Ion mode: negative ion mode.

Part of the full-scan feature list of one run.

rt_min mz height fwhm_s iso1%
15.37 114.937 4.0e1 39 -
15.37 135.902 1.3e1 5 -
15.37 653.535 1.0e1 5 -
15.38 293.188 3.8e1 4 -
15.38 198.874 1.2e1 5 -
15.38 388.712 1.0e1 4 -
15.39 637.156 1.1e1 5 -
15.40 485.286 2.6e1 4 -
15.40 290.785 1.5e1 4 -
15.40 458.335 1.2e1 4 -
15.41 263.170 1.7e1 4 -
15.41 183.862 1.5e1 5 -
15.41 273.787 9.7e0 5 -
15.42 190.859 1.7e1 6 -
15.42 627.460 9.7e0 4 -
15.42 372.713 7.2e0 6 -
15.43 325.187 2.9e1 4 -
15.44 136.894 3.5e1 11 -
15.44 713.207 3.2e1 4 -
15.44 174.868 2.8e1 9 -
15.44 274.797 2.7e1 14 -
15.44 135.899 1.5e1 5 -
15.45 201.861 2.5e1 12 -
15.45 176.863 1.4e1 2 -
15.46 741.491 1.9e1 5 -
15.47 308.755 2.2e1 8 -
15.47 585.375 2.0e1 3 -
15.47 395.260 1.6e1 3 -
15.48 218.851 1.6e1 3 -
15.49 485.293 2.8e1 7 -
15.49 234.823 2.2e1 7 -
15.49 407.265 1.8e1 4 -
15.49 479.360 1.8e1 6 -
15.49 714.186 1.5e1 5 -
15.49 218.837 1.2e1 6 -
15.49 669.492 8.1e0 7 -
15.50 805.635 1.7e1 6 -
15.51 293.180 3.3e1 4 -
15.51 683.494 2.2e1 7 -
15.51 263.167 1.5e1 5 -
